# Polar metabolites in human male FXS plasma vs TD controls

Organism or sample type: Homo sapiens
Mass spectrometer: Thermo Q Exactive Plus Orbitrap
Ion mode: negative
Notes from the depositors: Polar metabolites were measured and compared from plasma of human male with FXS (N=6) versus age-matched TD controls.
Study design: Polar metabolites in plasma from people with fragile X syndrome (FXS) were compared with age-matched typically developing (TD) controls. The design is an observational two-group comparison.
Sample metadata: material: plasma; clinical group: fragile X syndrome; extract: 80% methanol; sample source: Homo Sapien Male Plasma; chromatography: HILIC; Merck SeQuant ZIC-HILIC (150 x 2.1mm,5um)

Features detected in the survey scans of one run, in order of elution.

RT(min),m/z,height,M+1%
0.59,90.026,6.6e4,-
0.66,168.049,7.0e4,-
0.69,131.035,7.8e5,-
0.69,107.036,1.5e5,-
0.69,152.038,7.2e4,-
0.71,123.066,7.8e4,-
0.71,106.043,6.8e4,-
0.71,153.066,6.5e4,-
0.78,122.054,7.5e4,-
0.78,163.050,6.6e4,-
0.81,149.054,7.8e4,-
0.81,190.062,7.5e4,-
0.81,138.055,6.7e4,-
0.83,76.003,3.1e5,-
0.83,104.024,1.7e5,-
0.83,140.045,1.6e5,-
0.83,97.003,1.4e5,-
0.83,115.014,1.4e5,-
0.83,100.998,1.2e5,-
0.83,94.040,1.1e5,-
0.83,84.019,1.0e5,-
0.83,137.046,1.0e5,-
0.83,73.016,9.8e4,-
0.83,79.029,9.4e4,-
0.83,170.046,8.9e4,-
0.83,201.089,8.4e4,-
0.83,115.029,8.4e4,-
0.83,141.029,8.1e4,-
0.83,125.071,8.1e4,-
0.83,197.082,8.0e4,-
0.83,93.045,8.0e4,-
0.83,155.045,7.9e4,-
0.83,123.030,7.8e4,-
0.83,158.054,7.5e4,-
0.83,135.038,7.4e4,-
0.83,112.003,7.0e4,-
0.83,154.061,6.8e4,-
0.83,174.041,6.8e4,-
0.83,215.093,6.7e4,-
0.86,147.030,1.5e5,-
0.86,218.068,1.1e5,-
0.86,212.057,9.6e4,-
0.86,187.073,8.1e4,-
0.86,189.041,7.1e4,-
0.86,149.082,6.4e4,-
0.90,94.992,1.2e5,-
0.90,127.039,6.4e4,-
0.93,114.935,6.9e4,-
0.98,147.030,8.5e4,-
1.00,164.034,7.0e4,-
1.05,126.030,7.2e4,-
1.05,115.014,6.8e4,-
1.07,154.983,6.8e4,-
1.22,100.998,8.7e4,-
1.24,76.003,2.5e5,-
1.24,172.051,9.3e4,-
1.24,79.029,8.6e4,-
1.24,162.041,6.6e4,-
1.27,172.070,1.1e5,-
1.27,119.043,8.7e4,-
1.27,137.023,8.6e4,-
1.27,158.054,8.2e4,-
1.27,187.073,7.8e4,-
1.27,92.032,7.7e4,-
1.27,122.054,7.7e4,-
1.27,186.041,6.7e4,-
1.27,149.082,6.5e4,-
1.27,105.018,6.4e4,-
1.36,217.073,8.5e4,-
1.36,201.089,7.1e4,-
1.36,99.044,6.8e4,-
1.36,131.043,6.5e4,-
1.43,174.961,6.6e4,-
1.48,135.038,7.9e4,-
1.48,168.041,6.7e4,-
1.51,137.046,1.1e5,-
1.51,115.014,1.0e5,-
1.51,189.041,8.7e4,-
1.51,153.066,8.0e4,-
1.51,126.030,7.6e4,-
1.51,158.054,7.5e4,-
1.51,93.044,6.9e4,-
1.51,149.082,6.6e4,-
1.58,76.003,3.7e5,-
1.58,116.024,3.1e5,-
1.58,94.003,3.0e5,-
1.58,98.035,1.9e5,-
1.58,104.024,1.5e5,-
1.58,100.998,1.4e5,-
1.58,84.019,9.7e4,-
1.58,149.071,9.0e4,-
1.58,218.104,8.7e4,-
1.58,95.060,8.2e4,-
1.58,106.036,8.1e4,-
1.58,124.014,8.0e4,-
1.58,125.071,8.0e4,-
1.58,137.054,7.3e4,-
1.58,152.082,7.2e4,-
1.58,187.073,6.9e4,-
1.58,189.089,6.8e4,-
